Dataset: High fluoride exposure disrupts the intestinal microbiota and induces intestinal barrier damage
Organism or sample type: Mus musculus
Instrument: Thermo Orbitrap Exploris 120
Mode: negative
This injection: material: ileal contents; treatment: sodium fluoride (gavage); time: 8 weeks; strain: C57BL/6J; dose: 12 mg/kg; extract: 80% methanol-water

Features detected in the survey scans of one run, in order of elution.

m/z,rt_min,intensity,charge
88.988,0.07,1.1e6,-
88.988,0.10,9.4e5,-
89.024,0.14,2.9e6,-
88.988,0.16,1.0e6,-
89.024,0.21,2.8e6,-
88.988,0.22,1.1e6,-
146.938,0.29,1.8e6,-
88.988,0.31,1.1e6,-
117.019,0.34,4.0e5,-
89.024,0.39,2.9e6,-
88.988,0.44,1.2e6,-
146.938,0.48,1.8e6,-
294.879,0.50,6.7e5,1
304.908,0.50,3.2e6,1
148.949,0.50,1.0e6,-
275.905,0.50,8.6e5,-
170.833,0.50,7.3e5,-
150.947,0.50,4.8e5,-
172.830,0.50,4.5e5,-
168.836,0.50,4.1e5,-
418.888,0.51,1.8e6,1
378.906,0.51,8.8e5,1
389.885,0.51,6.0e5,-
289.948,0.51,1.3e6,-
376.909,0.51,1.2e6,-
377.910,0.52,5.5e5,-
534.868,0.52,5.2e5,1
291.946,0.52,4.1e5,-
473.925,0.52,2.4e6,-
729.879,0.52,1.4e6,-
589.903,0.52,1.3e6,-
728.878,0.52,1.1e6,-
420.887,0.52,9.9e5,1
844.859,0.52,8.6e5,-
312.902,0.52,7.5e5,-
672.889,0.52,6.9e5,2
306.907,0.52,6.6e5,-
314.899,0.52,6.5e5,-
560.908,0.52,5.9e5,1
559.910,0.52,5.9e5,-
358.943,0.52,5.8e5,-
843.860,0.52,5.4e5,-
701.885,0.52,5.3e5,-
426.882,0.52,5.0e5,1
700.885,0.52,4.2e5,-
786.870,0.52,4.2e5,2
588.403,0.52,4.1e5,-
845.359,0.52,4.0e5,1
474.922,0.53,2.8e6,1
586.904,0.53,2.5e6,-
587.905,0.53,2.0e6,-
730.878,0.53,1.9e6,1
614.898,0.53,1.8e6,-
616.897,0.53,1.8e6,-
615.900,0.53,1.6e6,-
617.899,0.53,1.1e6,1
558.909,0.53,8.4e5,-
845.858,0.53,7.5e5,1
746.856,0.53,6.4e5,1
744.856,0.53,6.2e5,-
787.870,0.53,5.8e5,2
731.379,0.53,5.0e5,1
730.379,0.53,5.0e5,-
681.378,0.53,4.9e5,1
246.961,0.53,4.8e5,-
266.924,0.53,4.5e5,-
672.389,0.53,4.2e5,-
675.888,0.53,4.0e5,-
130.983,0.53,1.9e6,-
244.963,0.53,1.7e6,-
276.953,0.53,1.6e6,-
604.879,0.53,8.4e5,-
630.876,0.53,8.4e5,-
631.876,0.53,7.2e5,-
788.871,0.53,5.5e5,1
745.856,0.53,5.0e5,-
632.874,0.53,5.0e5,1
616.399,0.53,4.7e5,1
520.891,0.53,4.0e5,-
602.880,0.54,8.8e5,-
532.870,0.54,8.7e5,1
603.881,0.54,7.6e5,-
738.368,0.54,5.6e5,2
245.964,0.54,5.4e5,-
373.058,0.54,2.2e6,1
487.038,0.54,2.0e6,1
601.018,0.54,1.3e6,-
603.017,0.54,9.7e5,-
602.020,0.54,8.7e5,-
714.996,0.54,4.1e5,-
259.078,0.55,2.8e6,1
456.923,0.55,1.9e6,-
382.022,0.55,7.2e5,-
584.884,0.55,5.3e5,-
375.125,0.55,5.0e5,-
522.913,0.55,3.4e6,-
356.923,0.55,2.4e6,-
470.903,0.55,1.9e6,-
441.045,0.55,1.2e6,-
307.150,0.55,1.1e6,-
222.037,0.55,7.3e5,-
268.042,0.55,6.6e5,-
472.901,0.55,5.8e5,-
287.084,0.55,5.7e5,-
590.900,0.56,2.5e6,1
492.896,0.56,2.0e6,-
424.909,0.56,2.0e6,-
242.943,0.56,2.0e6,-
658.888,0.56,1.7e6,1
327.065,0.56,1.4e6,-
726.875,0.56,1.2e6,-
395.052,0.56,1.1e6,-
577.020,0.56,1.0e6,-
336.029,0.56,8.4e5,-
355.071,0.56,6.1e5,-
440.883,0.56,5.4e5,-
375.138,0.56,5.2e5,-
508.871,0.56,4.9e5,-
680.882,0.56,3.0e6,1
560.883,0.56,1.9e6,-
748.869,0.56,1.9e6,1
463.040,0.56,1.8e6,1
310.929,0.56,1.7e6,-
628.870,0.56,1.7e6,1
599.015,0.56,1.3e6,-
531.027,0.56,1.3e6,1
696.857,0.56,1.2e6,1
667.001,0.56,1.2e6,-
764.844,0.56,9.9e5,1
816.857,0.56,8.4e5,1
472.004,0.56,7.1e5,-
539.992,0.56,6.5e5,-
404.016,0.56,6.2e5,-
794.862,0.56,6.1e5,1
423.058,0.56,5.9e5,-
491.046,0.56,4.6e5,-
358.010,0.56,4.6e5,-
675.966,0.56,4.4e5,-
514.890,0.57,3.1e6,1
446.902,0.57,3.1e6,1
838.850,0.57,1.6e6,1
288.119,0.57,9.0e5,-
734.988,0.57,8.2e5,-
906.837,0.57,6.7e5,-
802.976,0.57,6.6e5,-
832.831,0.57,5.8e5,-
402.884,0.57,4.4e5,-
281.072,0.57,4.3e5,-
607.978,0.57,4.2e5,-
682.977,0.57,4.0e5,-
650.864,0.57,3.0e6,1
718.851,0.57,2.7e6,1
770.864,0.57,2.6e6,1
786.839,0.57,2.0e6,1
854.825,0.57,1.4e6,1
688.996,0.57,1.3e6,-
553.021,0.57,1.2e6,-
485.034,0.57,1.1e6,-
679.880,0.57,1.1e6,-
713.873,0.57,1.0e6,2
394.889,0.57,9.6e5,-
922.812,0.57,8.6e5,-
824.969,0.57,8.1e5,-
802.812,0.57,7.6e5,-
530.864,0.57,7.0e5,-
462.877,0.57,6.7e5,-
349.059,0.57,6.6e5,-
846.838,0.57,6.6e5,-
849.849,0.57,6.2e5,-
722.361,0.57,6.0e5,2
778.851,0.57,6.0e5,-
312.018,0.57,6.0e5,-
812.844,0.57,5.9e5,-
688.368,0.57,5.5e5,-
645.887,0.57,5.1e5,-
326.903,0.57,4.9e5,-
990.800,0.57,4.8e5,-
238.931,0.57,4.8e5,-
870.964,0.57,4.5e5,-
306.918,0.57,4.0e5,-
721.861,0.57,1.5e6,1
561.986,0.57,1.4e6,-
687.867,0.57,1.4e6,-
755.854,0.57,1.3e6,2
789.847,0.57,1.3e6,1
621.008,0.57,1.2e6,-
756.983,0.57,1.2e6,-
823.842,0.57,1.1e6,-
857.835,0.57,1.1e6,1
797.836,0.57,1.0e6,1
417.047,0.57,9.8e5,-
649.015,0.57,9.7e5,-
747.867,0.57,9.6e5,-
781.861,0.57,7.9e5,-
891.829,0.57,7.7e5,-
653.872,0.57,7.5e5,-
840.944,0.57,7.5e5,-
734.825,0.57,6.9e5,-
704.970,0.57,6.6e5,-
996.820,0.57,6.5e5,-
815.856,0.57,5.9e5,-
959.815,0.57,5.6e5,-
908.931,0.57,5.5e5,-
805.821,0.57,5.4e5,-
784.988,0.57,4.8e5,-
917.837,0.57,4.8e5,-
737.834,0.57,4.6e5,-
782.907,0.57,4.0e5,-
698.864,0.58,3.1e6,1
860.845,0.58,3.1e6,1
944.806,0.58,2.9e6,-
664.871,0.58,2.7e6,1
732.858,0.58,2.6e6,1
706.851,0.58,2.3e6,1
290.036,0.58,2.2e6,-
358.023,0.58,2.2e6,-
766.851,0.58,2.1e6,1
800.845,0.58,2.0e6,-
493.999,0.58,1.8e6,-
690.877,0.58,1.7e6,-
630.877,0.58,1.6e6,-
928.833,0.58,1.6e6,-
892.790,0.58,1.6e6,-
834.838,0.58,1.6e6,1
629.973,0.58,1.4e6,-
697.960,0.58,1.4e6,-
622.890,0.58,1.4e6,-
581.028,0.58,1.3e6,-
868.831,0.58,1.2e6,1
826.852,0.58,1.2e6,-
758.865,0.58,1.1e6,-
831.829,0.58,1.1e6,-
729.848,0.58,1.1e6,1
763.842,0.58,1.1e6,-
978.800,0.58,9.9e5,-
910.812,0.58,9.8e5,1
598.852,0.58,9.3e5,-
713.934,0.58,9.0e5,-
765.946,0.58,8.8e5,-
666.838,0.58,8.6e5,-
936.818,0.58,8.3e5,-
767.352,0.58,8.2e5,2
902.827,0.58,8.0e5,1
883.842,0.58,7.2e5,-
665.372,0.58,6.9e5,2
772.957,0.58,6.9e5,-
781.921,0.58,6.7e5,-
695.855,0.58,6.5e5,-
733.359,0.58,6.3e5,2
970.811,0.58,6.2e5,-
849.908,0.58,6.1e5,-
899.815,0.58,6.0e5,1
892.956,0.58,5.8e5,-
870.798,0.58,5.8e5,-
801.346,0.58,5.7e5,-
833.934,0.58,5.7e5,-
516.886,0.58,5.6e5,-
925.822,0.58,5.6e5,-
805.904,0.58,5.5e5,-
72.988,0.58,5.3e5,-
596.883,0.58,5.3e5,-
748.912,0.58,5.0e5,-
636.982,0.58,4.9e5,-
967.803,0.58,4.8e5,-
661.861,0.58,4.5e5,-
691.378,0.58,4.5e5,-
824.342,0.58,4.4e5,-
800.963,0.58,4.3e5,-
759.367,0.58,4.3e5,-
727.389,0.58,4.0e5,-
688.831,0.58,3.6e6,1
484.869,0.58,3.3e6,-
756.818,0.58,3.3e6,-
241.091,0.58,2.8e6,1
824.805,0.58,2.8e6,-
128.959,0.58,2.2e6,-
377.065,0.58,2.2e6,-
774.838,0.58,2.2e6,-
309.078,0.58,2.1e6,-
416.882,0.58,2.1e6,-
445.053,0.58,2.0e6,-
426.011,0.58,1.9e6,-
173.104,0.58,1.6e6,-
714.839,0.58,1.5e6,-
842.825,0.58,1.5e6,1
513.040,0.58,1.4e6,-
960.777,0.58,1.2e6,-
348.894,0.58,1.2e6,-
782.825,0.58,1.2e6,-
850.812,0.58,1.1e6,-
638.863,0.58,1.1e6,-
816.818,0.58,1.1e6,-
748.831,0.58,9.2e5,-
699.366,0.58,8.5e5,2
717.003,0.58,8.0e5,-
840.778,0.58,7.3e5,-
704.805,0.58,7.2e5,-
758.819,0.58,7.1e5,-
509.972,0.58,6.8e5,-
645.947,0.58,6.8e5,-
741.346,0.58,6.4e5,-
577.960,0.58,6.3e5,-
441.984,0.58,6.3e5,-
597.001,0.58,6.2e5,-
664.988,0.58,6.1e5,-
529.014,0.58,5.9e5,-
380.005,0.58,5.9e5,-
732.976,0.58,5.6e5,-
646.852,0.58,5.5e5,-
461.027,0.58,5.5e5,-
809.334,0.58,5.2e5,-
393.039,0.58,5.0e5,-
486.868,0.58,4.8e5,-
852.977,0.58,4.4e5,-
764.344,0.58,4.3e5,-
244.031,0.58,4.2e5,-
826.806,0.58,4.0e5,-
196.946,0.59,6.1e5,-
266.932,0.59,5.9e5,-
307.997,0.59,2.7e6,-
375.984,0.59,2.4e6,-
685.141,0.59,2.2e6,-
523.088,0.59,2.0e6,-
267.020,0.59,2.0e6,-
335.008,0.59,1.7e6,-
402.995,0.59,1.7e6,-
240.010,0.59,1.7e6,-
753.128,0.59,1.1e6,-
591.076,0.59,7.1e5,-
941.258,0.59,6.7e5,-
194.103,0.60,2.7e6,-
847.193,0.60,2.7e6,-
281.036,0.60,2.4e6,-
349.023,0.60,1.8e6,-
343.942,0.60,1.6e6,-
915.181,0.60,1.1e6,-
471.075,0.60,5.7e5,-
406.978,0.60,3.1e6,-
503.160,0.60,2.6e6,1
154.062,0.60,2.3e6,-
186.038,0.60,1.7e6,-
563.182,0.60,1.6e6,-
446.150,0.60,1.5e6,-
360.045,0.60,1.5e6,-
873.271,0.60,1.4e6,1
354.047,0.60,9.7e5,-
242.075,0.60,6.9e5,-
237.987,0.60,6.5e5,-
207.968,0.60,6.4e5,-
635.213,0.60,5.3e5,-
469.120,0.60,5.2e5,-
770.255,0.60,5.1e5,-
608.202,0.60,4.9e5,-
543.015,0.61,3.0e6,-
341.108,0.61,2.9e6,1
534.110,0.61,2.6e6,1
286.977,0.61,2.4e6,-
665.213,0.61,2.3e6,1
265.047,0.61,2.3e6,-
293.041,0.61,2.2e6,-
696.162,0.61,1.9e6,1
279.026,0.61,1.8e6,-
487.177,0.61,1.8e6,-
273.112,0.61,1.8e6,-
460.166,0.61,1.6e6,-
433.056,0.61,1.2e6,-
668.028,0.61,1.1e6,-
811.282,0.61,1.1e6,-
473.161,0.61,1.0e6,-
334.125,0.61,9.7e5,-
321.084,0.61,8.9e5,-
649.229,0.61,8.6e5,-
797.266,0.61,8.3e5,-
269.087,0.61,7.7e5,-
608.146,0.61,7.2e5,-
860.324,0.61,6.4e5,-
74.025,0.61,6.3e5,-
202.083,0.61,6.1e5,-
389.129,0.61,5.9e5,-
501.192,0.61,4.1e5,-
286.114,0.61,3.5e6,-
311.109,0.61,3.1e6,-
396.018,0.61,2.7e6,-
394.101,0.61,2.5e6,-
613.119,0.61,2.4e6,1
646.046,0.61,2.3e6,-
952.280,0.61,2.0e6,-
642.191,0.61,1.8e6,1
624.131,0.61,1.8e6,-
327.140,0.61,1.4e6,-
771.061,0.61,1.4e6,-
738.133,0.61,1.3e6,-
125.007,0.61,1.2e6,-
366.106,0.61,1.1e6,-
694.236,0.61,1.1e6,-
313.124,0.61,1.1e6,-
474.146,0.61,1.1e6,-
364.091,0.61,9.0e5,-
863.148,0.61,8.1e5,-
79.958,0.61,7.6e5,-
